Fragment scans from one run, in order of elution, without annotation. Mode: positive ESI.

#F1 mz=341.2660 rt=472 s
95.0809[318], 116.0588[176], 144.0482[279], 158.0574[403], 159.0669[999], 162.0551[344], 172.0750[259], 186.0884[276], 214.1158[176], 240.2459[193]

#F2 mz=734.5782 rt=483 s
120.9665[103], 121.0956[103], 133.0901[117], 184.0720[999], 185.0817[117], 227.0816[123], 372.1246[108], 419.2515[108], 425.2242[146], 732.5436[149]

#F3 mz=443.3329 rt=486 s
83.0480[159], 101.0706[126], 119.0871[116], 165.1246[114], 224.9865[149], 261.1493[122], 276.7324[120], 329.1573[114], 362.3198[126], 443.3345[999]

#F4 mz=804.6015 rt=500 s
89.0604[195], 175.0944[125], 184.0331[121], 184.0743[999], 197.2208[143], 329.2986[137], 413.3095[120], 515.2546[115], 662.6074[128], 804.5989[140]

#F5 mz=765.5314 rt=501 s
138.0526[141], 164.9202[141], 184.0717[728], 185.0743[354], 269.2346[136], 329.3086[134], 341.3050[155], 627.5458[232], 628.5186[202], 765.5315[999]

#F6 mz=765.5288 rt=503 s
184.0732[534], 282.2788[163], 285.2992[141], 288.2040[147], 330.2798[134], 341.3016[135], 378.3245[182], 590.5656[147], 627.5325[445], 765.5363[999]

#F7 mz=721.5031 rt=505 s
153.1277[206], 181.1603[317], 184.0738[612], 185.0727[227], 199.1680[260], 293.1248[216], 392.3132[338], 577.5144[431], 578.5151[488], 721.5040[999]

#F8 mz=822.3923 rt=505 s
95.0034[152], 119.0936[150], 133.0946[145], 184.0732[543], 221.1331[150], 237.1473[161], 265.2769[165], 547.3421[145], 819.6007[176], 822.3986[999]

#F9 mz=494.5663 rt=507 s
149.1354[145], 171.1192[165], 242.2847[149], 258.0198[209], 283.1877[140], 289.9714[163], 331.1761[140], 388.8263[145], 403.2803[154], 494.5700[999]

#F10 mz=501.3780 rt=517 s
125.1294[91], 181.0280[96], 217.0787[98], 297.1888[100], 327.2454[100], 339.2280[137], 347.8068[100], 380.2864[106], 457.3110[95], 501.3743[999]

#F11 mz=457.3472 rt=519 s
127.1203[86], 139.0391[92], 159.1011[77], 168.9857[80], 183.0766[80], 226.2431[81], 352.3560[115], 371.1236[78], 394.3564[84], 457.3461[999]

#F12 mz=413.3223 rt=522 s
107.0826[105], 108.0515[146], 135.1133[112], 147.0792[105], 184.0749[169], 264.2725[239], 305.0769[110], 346.1733[118], 410.4694[102], 413.3211[999]

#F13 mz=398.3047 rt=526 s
105.0722[153], 159.0666[124], 160.0680[136], 162.0499[119], 172.0175[112], 176.0690[167], 296.2984[201], 307.1463[115], 380.2872[218], 398.3003[999]

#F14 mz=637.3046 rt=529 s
239.0448[162], 337.0240[373], 393.0877[343], 394.0870[179], 469.1187[159], 525.1764[578], 526.1806[241], 581.2454[999], 582.2468[481], 637.3035[270]

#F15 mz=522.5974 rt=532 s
179.0680[51], 184.0713[49], 212.0914[46], 231.1590[47], 270.3119[84], 275.2242[47], 334.1902[52], 335.2303[48], 439.3871[55], 522.5994[999]

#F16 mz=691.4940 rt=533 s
117.1404[58], 133.0944[54], 184.0731[131], 329.1748[76], 335.3087[56], 357.2781[73], 361.1660[75], 421.2798[69], 455.3863[60], 691.4954[999]

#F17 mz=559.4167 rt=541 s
143.0955[109], 181.1083[79], 206.0982[92], 247.1722[105], 265.1741[84], 349.2691[80], 351.8669[81], 353.7262[88], 405.3036[84], 559.4164[999]

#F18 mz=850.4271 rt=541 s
184.0719[259], 239.1599[112], 265.2480[111], 305.9809[107], 389.3133[114], 397.4465[106], 662.6152[141], 846.5394[130], 848.4099[208], 850.4261[999]

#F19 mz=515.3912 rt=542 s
97.1016[93], 177.0914[85], 199.0677[85], 231.2128[80], 291.2086[80], 320.2817[102], 321.2073[87], 328.2602[85], 453.2563[77], 515.3921[999]

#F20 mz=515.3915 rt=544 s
121.0627[93], 125.0582[108], 162.1066[93], 203.1182[104], 230.2556[102], 241.2144[89], 266.9403[90], 467.3117[98], 471.3337[104], 515.3897[999]

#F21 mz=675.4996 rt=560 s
249.1538[109], 281.2642[109], 286.1826[109], 333.2833[195], 347.2856[199], 349.1197[125], 355.2373[134], 530.6271[134], 673.4778[111], 675.5004[999]

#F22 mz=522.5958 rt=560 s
85.1038[29], 86.0988[34], 93.0796[27], 138.1033[32], 210.8852[26], 270.3123[31], 420.2650[29], 482.5374[29], 483.2581[29], 522.5954[999]

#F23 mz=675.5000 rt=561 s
264.2739[156], 310.1845[147], 333.2739[129], 335.2145[147], 347.2996[260], 354.3127[131], 390.2466[137], 403.3164[174], 673.4694[172], 675.5009[999]

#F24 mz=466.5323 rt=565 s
131.0272[80], 137.1006[75], 139.0791[92], 229.2009[88], 242.2804[107], 271.3260[102], 283.1977[79], 397.3188[82], 464.3458[77], 466.5324[999]

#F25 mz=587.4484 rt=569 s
97.0996[115], 153.0301[136], 173.0724[112], 193.0668[117], 205.1459[115], 475.3772[115], 518.8029[110], 585.4915[117], 585.5237[229], 587.4499[999]

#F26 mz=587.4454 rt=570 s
79.0540[149], 191.0862[116], 225.1208[107], 261.1523[136], 272.2111[127], 303.1465[118], 319.2650[124], 513.3483[107], 585.5297[116], 587.4458[999]

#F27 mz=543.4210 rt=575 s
123.1144[227], 153.1313[140], 211.0938[152], 235.2112[166], 254.2827[147], 268.0073[152], 343.2222[147], 397.2015[203], 453.2065[147], 543.4166[999]

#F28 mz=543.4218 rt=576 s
135.0721[126], 135.1160[143], 236.2366[134], 242.1761[134], 261.1721[139], 275.2406[173], 289.1505[124], 293.2957[122], 541.4130[122], 543.4231[999]

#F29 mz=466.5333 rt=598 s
95.0866[58], 109.1057[58], 150.1347[55], 155.1519[60], 160.0251[51], 226.2481[53], 240.2733[57], 322.0801[61], 363.2583[69], 466.5356[999]

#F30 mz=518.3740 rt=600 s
91.0595[305], 260.1609[529], 305.1311[345], 306.1499[279], 361.1903[999], 362.1967[610], 417.2478[496], 418.2613[298], 471.3809[327], 473.3954[367]

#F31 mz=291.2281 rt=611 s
95.0867[237], 147.0677[220], 148.0773[305], 160.0680[255], 175.0625[999], 176.0663[505], 177.0673[222], 188.0716[243], 189.0744[597], 289.2002[724]

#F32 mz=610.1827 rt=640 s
149.0438[268], 221.0852[381], 239.0954[388], 266.9971[212], 285.0095[216], 299.0604[207], 355.0728[999], 356.0681[305], 357.0676[249], 418.9959[205]

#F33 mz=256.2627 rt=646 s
115.9689[153], 146.0705[246], 175.0618[595], 186.0554[999], 187.0534[186], 198.1020[125], 200.0679[131], 201.1202[123], 202.1250[129], 217.1431[125]

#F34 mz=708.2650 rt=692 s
260.1592[175], 607.3935[195], 663.4539[654], 664.4525[191], 667.2349[999], 668.2412[341], 669.2406[580], 670.2431[199], 706.4687[187], 708.2628[330]

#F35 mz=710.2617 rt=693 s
551.3257[256], 607.3954[241], 651.2036[162], 667.2375[999], 667.3242[188], 668.2361[310], 669.2374[571], 670.2520[335], 685.2339[165], 708.2494[204]

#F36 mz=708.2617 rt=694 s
226.0307[124], 663.4512[363], 664.4626[283], 667.2341[999], 668.2329[374], 669.2382[393], 670.2311[400], 687.2358[131], 706.4345[158], 708.2597[405]

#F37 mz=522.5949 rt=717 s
137.1307[22], 163.0059[22], 261.9874[24], 265.2599[25], 270.3215[47], 282.3109[34], 318.9161[25], 381.3303[31], 406.3112[26], 522.5928[999]

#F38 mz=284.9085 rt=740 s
52.9104[243], 146.0554[223], 147.0311[220], 174.0511[463], 175.0641[999], 186.0544[999], 188.0683[645], 202.0833[214], 210.8968[255], 240.2265[660]

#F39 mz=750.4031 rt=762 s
275.1273[164], 281.9679[180], 401.2030[206], 552.8376[188], 709.3785[999], 709.4889[164], 710.3784[258], 710.4890[185], 711.3734[634], 712.3604[193]

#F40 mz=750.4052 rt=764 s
163.9922[131], 255.1508[145], 260.1633[176], 261.1100[141], 310.9690[147], 709.3766[999], 709.4570[149], 710.3816[438], 711.3763[502], 711.4426[153]

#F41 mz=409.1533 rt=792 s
188.9963[98], 210.0073[110], 228.0207[141], 231.0128[136], 253.0157[101], 268.0630[999], 269.0637[127], 270.0605[375], 309.0833[89], 311.0854[116]

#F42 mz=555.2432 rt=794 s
90.9741[133], 216.9152[205], 227.0476[192], 268.0604[999], 269.0658[215], 270.0638[397], 309.0863[471], 311.0833[178], 374.1926[147], 508.1666[156]

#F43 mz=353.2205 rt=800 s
124.0863[176], 131.0572[70], 147.0893[123], 148.0869[999], 149.0849[209], 157.0723[63], 172.0839[83], 230.1406[667], 231.1439[194], 271.1664[65]

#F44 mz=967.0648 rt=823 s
144.0027[125], 147.0625[142], 234.9271[150], 289.9210[127], 358.9150[144], 387.1822[127], 856.4919[125], 870.0765[146], 922.0062[999], 923.0203[341]

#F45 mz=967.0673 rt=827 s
138.0939[111], 183.1413[103], 600.6163[95], 609.6721[135], 660.9206[113], 829.6307[168], 856.9270[92], 877.9144[113], 922.0110[999], 923.0042[176]

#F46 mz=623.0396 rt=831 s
85.0306[725], 109.0228[666], 271.1036[617], 311.9657[705], 346.3586[637], 379.4339[774], 391.9686[627], 420.7707[627], 477.9947[999], 603.3335[676]

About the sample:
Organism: Pseudomonas aeruginosa
Instrument: maXis
Strain: PACF09
Treatment: bicarbonate
Title: Bicarbonate and Pseudomonas 3D
